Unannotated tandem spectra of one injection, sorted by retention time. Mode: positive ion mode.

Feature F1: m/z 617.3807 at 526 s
TALL, 30-100%:
477.9903; 491.3749; 539.2390; 540.0046; 540.2442
MEDIUM, 10-30%:
109.0996; 155.1021; 183.0382; 331.9528; 393.9657; 455.9920; 475.9918; 492.3769; 519.4033; 558.0136
SHORT, 0-10%:
95.0847; 495.4052; 520.4066

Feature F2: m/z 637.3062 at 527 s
TALL, 30-100%:
337.0234; 393.0854; 525.1797; 581.2421; 582.2460; 637.3057
MEDIUM, 10-30%:
526.1829
SHORT, 0-10%:
147.1160; 394.0903; 469.1171; 513.3551; 583.2515

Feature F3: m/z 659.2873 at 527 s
TALL, 30-100%:
659.2868
SHORT, 0-10%:
365.1039

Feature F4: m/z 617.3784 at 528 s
TALL, 30-100%:
491.3726; 492.3766; 539.2404; 540.0057; 540.2443
MEDIUM, 10-30%:
109.0996; 155.1036; 183.0410; 393.9680; 413.9771; 455.9847; 475.9955; 477.9897; 495.4049; 519.4045; 558.0112
SHORT, 0-10%:
415.9717; 520.4042

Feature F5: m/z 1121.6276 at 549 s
TALL, 30-100%:
1121.6272
SHORT, 0-10%:
335.2552; 336.2547; 365.1115; 843.4054

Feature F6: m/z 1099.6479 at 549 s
TALL, 30-100%:
163.0578; 335.2575; 613.4852
MEDIUM, 10-30%:
145.0442; 261.2208; 336.2611; 337.2703; 595.4748; 614.4815
SHORT, 0-10%:
127.0380; 149.1278; 243.2087; 263.2356; 325.1079; 333.2412; 365.1031; 596.4806; 615.4871

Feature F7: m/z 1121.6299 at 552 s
TALL, 30-100%:
1121.6271
SHORT, 0-10%:
430.1898; 843.4107; 844.4077

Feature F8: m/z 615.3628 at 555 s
TALL, 30-100%:
148.9965; 489.3555; 615.3633
MEDIUM, 10-30%:
467.3727; 490.3611; 507.3699
SHORT, 0-10%:
109.0988; 359.1214; 365.1063; 443.2585; 491.3556; 493.3887; 508.3759; 517.3853; 521.4174

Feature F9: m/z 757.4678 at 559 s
TALL, 30-100%:
184.0718; 277.1790; 613.4473; 614.4445
MEDIUM, 10-30%:
137.0559; 249.1822; 278.1816
SHORT, 0-10%:
183.0409; 337.2673; 351.2159; 365.1041; 585.4081; 586.4218; 613.5143; 615.4478; 631.4586; 632.4635

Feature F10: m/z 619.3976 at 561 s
TALL, 30-100%:
477.9882; 493.3894; 540.0059; 558.0145
MEDIUM, 10-30%:
109.1000; 155.1050; 351.9591; 393.9690; 413.9756; 415.9735; 455.9838; 475.9902; 494.3914
SHORT, 0-10%:
183.0421; 289.9378; 331.9563; 339.2865; 353.9561

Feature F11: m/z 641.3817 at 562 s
TALL, 30-100%:
148.9947; 515.3708; 516.3742; 641.3794
MEDIUM, 10-30%:
359.1198; 493.3889; 519.4039; 533.3871; 597.4081
SHORT, 0-10%:
121.0978; 365.1068; 441.2375; 469.2795; 494.3926; 543.4089; 598.4139; 638.3521

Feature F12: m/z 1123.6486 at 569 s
TALL, 30-100%:
1123.6420
SHORT, 0-10%:
365.0990; 843.3969

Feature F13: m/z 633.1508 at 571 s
TALL, 30-100%:
633.1497
SHORT, 0-10%:
223.0596; 225.0400; 225.0605; 227.0374; 287.0121; 288.0082; 299.0617; 300.0645; 301.0544; 343.0169; 355.0681; 356.0716; 357.0642; 358.0650; 361.0250; 371.1050; 373.0988

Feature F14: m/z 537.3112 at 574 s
TALL, 30-100%:
537.3114
MEDIUM, 10-30%:
282.2789
SHORT, 0-10%:
281.2930; 535.3974

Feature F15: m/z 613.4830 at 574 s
TALL, 30-100%:
335.2568; 613.4829
MEDIUM, 10-30%:
95.0842; 109.0994; 121.0992; 133.0993; 135.1147; 147.1149; 149.1308; 259.2041; 261.2195; 336.2602; 337.2716; 595.4707
SHORT, 0-10%:
145.0995; 159.1151; 161.1300; 173.1303

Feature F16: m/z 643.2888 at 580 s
TALL, 30-100%:
643.2893
SHORT, 0-10%:
148.9948; 365.1042; 515.3663; 519.3672; 519.4016; 520.3739; 539.2357; 640.4098; 640.9066; 641.4127

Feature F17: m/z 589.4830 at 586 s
TALL, 30-100%:
261.2200; 311.2564; 335.2571; 571.4721; 589.4821
MEDIUM, 10-30%:
107.0843; 109.0991; 121.1002; 123.1152; 135.1142; 149.1305; 262.2247; 312.2594; 313.2704; 336.2616; 337.2702; 497.4326; 572.4761

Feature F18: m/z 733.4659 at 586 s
TALL, 30-100%:
277.1780; 589.4459; 590.4486
MEDIUM, 10-30%:
137.0577; 249.1827; 278.1815; 313.2727; 595.4717
SHORT, 0-10%:
183.0417; 231.1734; 250.1883; 351.2172; 591.4543; 596.4731; 607.4580; 608.4528

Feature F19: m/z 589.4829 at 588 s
TALL, 30-100%:
261.2200; 311.2565; 335.2570; 571.4730; 589.4821
MEDIUM, 10-30%:
95.0845; 109.0995; 121.0998; 123.1150; 135.1146; 149.1301; 163.1466; 262.2231; 312.2603; 336.2608; 497.4359; 572.4749
SHORT, 0-10%:
137.1309

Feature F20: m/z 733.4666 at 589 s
TALL, 30-100%:
277.1779; 589.4468; 590.4493
MEDIUM, 10-30%:
137.0573; 231.1734; 249.1806; 278.1809; 313.2722
SHORT, 0-10%:
183.0386; 203.1768; 351.2189; 591.4461; 595.4736; 607.4579

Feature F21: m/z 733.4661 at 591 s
TALL, 30-100%:
137.0580; 277.1785; 589.4474; 590.4515
MEDIUM, 10-30%:
231.1724; 249.1822; 278.1818; 313.2739; 351.2147; 595.4703
SHORT, 0-10%:
111.0423; 183.0390; 203.1748; 250.1810; 365.1094; 591.4498; 607.4604; 608.4579

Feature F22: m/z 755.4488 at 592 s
TALL, 30-100%:
184.0714; 629.4410
MEDIUM, 10-30%:
277.1788; 615.4600; 752.5203; 755.4496
SHORT, 0-10%:
249.1810; 630.4441; 753.5331

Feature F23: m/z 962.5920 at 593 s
TALL, 30-100%:
962.5918
SHORT, 0-10%:
681.3442; 682.3504; 683.3607; 684.3638; 799.5302

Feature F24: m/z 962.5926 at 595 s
TALL, 30-100%:
962.5928
SHORT, 0-10%:
681.3466; 682.3505; 683.3592; 684.3659; 799.5337

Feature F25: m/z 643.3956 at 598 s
TALL, 30-100%:
148.9958; 517.3854; 518.3904; 643.3943
MEDIUM, 10-30%:
495.4032
SHORT, 0-10%:
387.1511; 443.2521; 461.2648; 519.3947; 535.3961

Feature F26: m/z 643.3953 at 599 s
TALL, 30-100%:
148.9957; 517.3853; 518.3902; 643.3956
MEDIUM, 10-30%:
495.4023
SHORT, 0-10%:
387.1566; 496.4101; 519.3951; 535.3918; 641.5192

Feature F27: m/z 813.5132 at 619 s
TALL, 30-100%:
813.5134
MEDIUM, 10-30%:
573.4881
SHORT, 0-10%:
184.0721; 337.2757; 365.1050; 533.2691; 535.2866; 574.4943; 643.3992; 811.5043

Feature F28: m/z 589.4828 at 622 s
TALL, 30-100%:
261.2194; 311.2567; 335.2563; 571.4730; 589.4833
MEDIUM, 10-30%:
95.0846; 107.0838; 109.0997; 121.0995; 123.1145; 135.1149; 149.1305; 163.1464; 243.2082; 312.2604; 336.2612; 515.4456; 572.4753

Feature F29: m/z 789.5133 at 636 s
TALL, 30-100%:
789.5138
MEDIUM, 10-30%:
787.5363
SHORT, 0-10%:
277.1818; 311.2561; 419.2398; 509.3076; 511.2857; 512.2947; 519.2933; 529.3003; 533.2709; 534.2737; 613.4789; 614.4559; 697.4665

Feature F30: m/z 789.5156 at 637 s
TALL, 30-100%:
789.5131
MEDIUM, 10-30%:
311.2578; 787.5335
SHORT, 0-10%:
277.1783; 278.1844; 301.2121; 312.2609; 313.2620; 335.2556; 339.2889; 511.2859; 533.2703; 534.2645; 547.4728; 548.4790; 613.4568; 614.4533; 617.5159

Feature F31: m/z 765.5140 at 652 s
TALL, 30-100%:
765.5135
MEDIUM, 10-30%:
763.5355
SHORT, 0-10%:
199.0199; 311.2568; 339.2881; 481.2888; 483.3012; 495.2880; 496.2930; 509.2720; 510.2772; 511.2823; 512.2888; 577.5231; 589.4808; 590.4830; 636.4641; 643.4574

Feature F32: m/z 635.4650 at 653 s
TALL, 30-100%:
635.4649
MEDIUM, 10-30%:
335.2585
SHORT, 0-10%:
357.2419; 365.1031

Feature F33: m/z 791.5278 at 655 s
TALL, 30-100%:
791.5306
MEDIUM, 10-30%:
789.5501
SHORT, 0-10%:
365.1056; 509.2764; 509.3101; 511.2888; 521.3052; 535.2868; 536.2925; 615.4924

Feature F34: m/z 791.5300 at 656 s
TALL, 30-100%:
791.5302
MEDIUM, 10-30%:
789.5508
SHORT, 0-10%:
507.2950; 509.3056; 511.2862; 512.2897; 521.3077; 535.2856; 615.4950; 699.4814

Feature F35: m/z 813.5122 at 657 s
TALL, 30-100%:
813.5123
MEDIUM, 10-30%:
313.2701; 325.2102; 355.0709; 535.2913
SHORT, 0-10%:
147.0712; 221.0826; 281.0511; 285.0080; 335.2584; 356.0699; 365.1072; 537.2979; 747.4980

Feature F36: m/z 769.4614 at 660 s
TALL, 30-100%:
262.2509; 643.4537; 644.4617; 769.4630
MEDIUM, 10-30%:
572.5374; 590.5479
SHORT, 0-10%:
148.9959; 250.2499; 263.2522; 277.1796; 280.2631; 513.2279; 573.5424; 574.5599; 591.5562; 645.4644; 752.5975; 767.5266

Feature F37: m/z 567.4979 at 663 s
TALL, 30-100%:
311.2568; 313.2731
MEDIUM, 10-30%:
312.2595; 314.2762; 549.4891; 550.4894
SHORT, 0-10%:
95.0846; 97.1006; 107.0860; 109.0994; 121.1002; 135.1145; 237.2175; 239.2365; 282.2798; 309.3322; 310.3115

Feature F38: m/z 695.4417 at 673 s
TALL, 30-100%:
637.4810
MEDIUM, 10-30%:
80.9473; 638.4871; 639.4884
SHORT, 0-10%:
82.9427; 595.4775

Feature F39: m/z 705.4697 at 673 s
TALL, 30-100%:
637.4793; 638.4842
MEDIUM, 10-30%:
365.1045
SHORT, 0-10%:
203.0490; 577.5206; 639.4967; 705.4752

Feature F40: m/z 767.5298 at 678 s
TALL, 30-100%:
767.5297
MEDIUM, 10-30%:
511.2890; 643.4540; 765.5485
SHORT, 0-10%:
313.2753; 467.2958; 497.3069; 512.2917; 591.4962; 592.4938; 644.4583; 645.4644; 765.4417

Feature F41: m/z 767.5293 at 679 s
TALL, 30-100%:
765.5507; 767.5302
MEDIUM, 10-30%:
511.2917; 643.4553; 644.4582
SHORT, 0-10%:
313.2692; 495.2861; 512.2962; 529.3036; 577.5173; 639.4894; 645.4706; 764.5146

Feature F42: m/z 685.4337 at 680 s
TALL, 30-100%:
685.4375
SHORT, 0-10%:
423.2064; 561.4125; 573.3105; 629.3740; 630.3738; 683.4427

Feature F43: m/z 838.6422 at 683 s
TALL, 30-100%:
838.6395
SHORT, 0-10%:
583.2578; 735.3851

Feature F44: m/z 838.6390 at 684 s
TALL, 30-100%:
838.6403
SHORT, 0-10%:
777.5461; 778.5662; 784.4689

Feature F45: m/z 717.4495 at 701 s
TALL, 30-100%:
573.4893; 574.4924; 597.4909; 619.4714; 714.4176; 717.4500
MEDIUM, 10-30%:
120.9640; 575.4980; 598.4921; 620.4751; 715.4146
SHORT, 0-10%:
95.0841; 121.0981; 261.2176; 589.4364; 599.4981; 617.4471; 621.4866

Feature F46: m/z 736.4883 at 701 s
TALL, 30-100%:
120.9635; 164.0063; 573.4879; 595.4688; 596.4739; 599.5046; 693.4471; 694.4513; 736.4905
MEDIUM, 10-30%:
124.9353; 142.9463; 365.1086; 459.1927; 461.2050; 574.4925; 600.5110; 611.4315; 613.4775

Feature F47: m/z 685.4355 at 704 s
TALL, 30-100%:
685.4370
SHORT, 0-10%:
90.9726; 571.4610

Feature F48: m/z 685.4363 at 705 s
TALL, 30-100%:
685.4365

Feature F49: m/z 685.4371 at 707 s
TALL, 30-100%:
685.4366

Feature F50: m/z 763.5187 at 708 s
TALL, 30-100%:
101.0695
MEDIUM, 10-30%:
164.0066
SHORT, 0-10%:
102.0726; 120.9638; 599.5001; 621.4894; 664.3224; 719.4556; 761.4783

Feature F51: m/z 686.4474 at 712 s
TALL, 30-100%:
686.4459
MEDIUM, 10-30%:
571.4729; 593.4549
SHORT, 0-10%:
671.1191; 671.4459

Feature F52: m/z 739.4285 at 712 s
TALL, 30-100%:
164.0069; 573.4879; 736.4893; 739.4306
MEDIUM, 10-30%:
120.9649; 459.1863; 461.2024; 595.4719; 596.4739; 599.5031; 693.4502; 737.4849
SHORT, 0-10%:
142.9443; 460.1927; 574.4861; 600.5069; 694.4504; 737.4104

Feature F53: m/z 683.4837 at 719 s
TALL, 30-100%:
615.4970; 616.5029
SHORT, 0-10%:
559.5204; 617.4938

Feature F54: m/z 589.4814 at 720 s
TALL, 30-100%:
589.4799
MEDIUM, 10-30%:
587.5523
SHORT, 0-10%:
311.2593

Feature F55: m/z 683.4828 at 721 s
TALL, 30-100%:
615.4966; 616.4995
SHORT, 0-10%:
90.9754; 311.2635; 617.5148

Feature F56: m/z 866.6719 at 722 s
TALL, 30-100%:
866.6730
SHORT, 0-10%:
863.5360; 864.0775; 864.4944

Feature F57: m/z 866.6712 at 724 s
TALL, 30-100%:
866.6705
SHORT, 0-10%:
863.4972

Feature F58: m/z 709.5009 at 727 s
TALL, 30-100%:
641.5139; 642.5167
MEDIUM, 10-30%:
643.5161; 705.7982; 706.1369; 706.4760
SHORT, 0-10%:
706.8071; 707.4512

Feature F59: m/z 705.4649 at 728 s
TALL, 30-100%:
641.5129; 705.4637
MEDIUM, 10-30%:
642.5130
SHORT, 0-10%:
690.1229; 690.8062

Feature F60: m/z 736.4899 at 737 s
TALL, 30-100%:
120.9629; 164.0065; 365.1025; 459.1909; 461.2015; 573.4867; 595.4698; 693.4421; 736.4904
MEDIUM, 10-30%:
124.9357; 142.9497; 158.9634; 226.9538; 574.4955; 596.4696; 599.4969; 694.4524; 695.4552

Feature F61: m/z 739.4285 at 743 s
TALL, 30-100%:
739.4290
MEDIUM, 10-30%:
164.0049; 459.1856; 461.2064; 573.4859; 595.4683; 736.4842; 737.4924
SHORT, 0-10%:
120.9654; 460.1963; 574.4946; 596.4736; 599.5050; 603.4901; 617.4580; 693.4512; 694.4460; 737.4174

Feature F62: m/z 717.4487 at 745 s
TALL, 30-100%:
148.9957; 573.4861; 591.4401; 597.4902; 619.4692; 620.4737; 717.4491
MEDIUM, 10-30%:
120.9644; 569.4594; 570.4590; 574.4922; 592.4440; 598.4893; 714.4149; 715.4312
SHORT, 0-10%:
121.0964; 439.2216; 571.4667

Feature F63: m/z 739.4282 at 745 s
TALL, 30-100%:
739.4307
MEDIUM, 10-30%:
148.9957; 164.0078; 461.2055; 595.4719; 617.4538
SHORT, 0-10%:
120.9629; 297.1794; 323.1925; 439.2184; 459.1901; 465.2394; 487.2252; 573.4891; 596.4754; 599.5060; 736.4881; 737.4910

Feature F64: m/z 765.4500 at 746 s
TALL, 30-100%:
765.4446
MEDIUM, 10-30%:
323.1955; 465.2359; 487.2188
SHORT, 0-10%:
164.0044; 170.9776; 226.9495; 324.1989; 466.2448; 488.2189; 621.4952; 622.4993; 629.5140; 637.4820; 638.4914; 719.4567; 762.5075; 763.5071

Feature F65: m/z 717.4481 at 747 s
TALL, 30-100%:
148.9951; 569.4576; 591.4410; 592.4418; 597.4904; 619.4697; 717.4466
MEDIUM, 10-30%:
120.9642; 439.2240; 570.4630; 573.4889; 574.4941; 598.4944; 620.4726; 714.4174
SHORT, 0-10%:
261.2215; 593.4363; 715.4221

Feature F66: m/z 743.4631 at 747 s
TALL, 30-100%:
148.9953; 617.4557; 618.4576; 740.4312; 743.4623
MEDIUM, 10-30%:
465.2385; 595.4733; 596.4754; 599.5089; 739.4298; 741.4360
SHORT, 0-10%:
121.0979; 261.2204; 460.1944; 461.2066; 462.2094; 466.2430; 619.4586

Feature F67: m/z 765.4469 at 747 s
TALL, 30-100%:
765.4455
MEDIUM, 10-30%:
323.1954; 487.2191
SHORT, 0-10%:
158.9637; 164.0061; 170.9759; 324.2003; 465.2376; 466.2419; 488.2230; 599.5066; 621.4849; 622.4885; 629.5119; 630.5173; 637.4813; 762.5062; 763.5013

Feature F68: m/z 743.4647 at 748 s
TALL, 30-100%:
148.9958; 595.4728; 617.4549; 618.4596; 740.4330; 743.4638
MEDIUM, 10-30%:
465.2371; 596.4771; 741.4383
SHORT, 0-10%:
121.0988; 170.9808; 466.2417; 483.2507; 597.4802; 599.5073; 619.4628; 635.4671; 739.4323

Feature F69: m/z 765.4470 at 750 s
TALL, 30-100%:
765.4459
MEDIUM, 10-30%:
323.1949; 465.2390; 487.2197
SHORT, 0-10%:
120.9646; 158.9608; 164.0075; 170.9782; 211.0101; 324.1990; 431.1909; 466.2412; 488.2249; 621.4849; 622.4913; 637.4822; 762.4813; 763.4963

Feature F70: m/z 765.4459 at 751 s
TALL, 30-100%:
765.4460
MEDIUM, 10-30%:
323.1949; 465.2386; 487.2209
SHORT, 0-10%:
164.0078; 170.9769; 324.1986; 459.1904; 466.2430; 488.2249; 489.2292; 505.2299; 599.5066; 621.4896; 719.4634; 762.5043; 763.4960

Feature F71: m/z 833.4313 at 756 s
TALL, 30-100%:
765.4469; 766.4491
MEDIUM, 10-30%:
767.4510
SHORT, 0-10%:
323.1961; 465.2376; 487.2213

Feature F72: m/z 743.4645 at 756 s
TALL, 30-100%:
148.9954; 595.4726; 617.4561; 618.4569; 743.4640
MEDIUM, 10-30%:
465.2359; 596.4747; 740.4313
SHORT, 0-10%:
121.1008; 167.0060; 261.2191; 466.2399; 483.2454; 619.4623; 635.4625; 741.4357

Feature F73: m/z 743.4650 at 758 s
TALL, 30-100%:
148.9957; 617.4565; 618.4588; 743.4659
MEDIUM, 10-30%:
465.2370; 595.4729; 596.4777
SHORT, 0-10%:
466.2452; 483.2463; 619.4623; 635.4659; 740.4304

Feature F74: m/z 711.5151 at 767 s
TALL, 30-100%:
643.5286; 644.5311
MEDIUM, 10-30%:
645.5375
SHORT, 0-10%:
148.9963; 361.2779; 573.4943

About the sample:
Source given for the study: food metagenome
Mass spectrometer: maXis
Study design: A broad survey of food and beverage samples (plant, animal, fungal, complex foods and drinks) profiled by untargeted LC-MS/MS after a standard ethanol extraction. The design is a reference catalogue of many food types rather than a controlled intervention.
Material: Cantaloupe_muskmelon_raw
Method: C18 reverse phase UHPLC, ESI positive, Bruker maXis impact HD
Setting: solid material, frozen
Extract: ethanol-water (19:1)
Food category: food_source_plant
Title: GFOP - Food - Beverage - Data set 1
Keywords: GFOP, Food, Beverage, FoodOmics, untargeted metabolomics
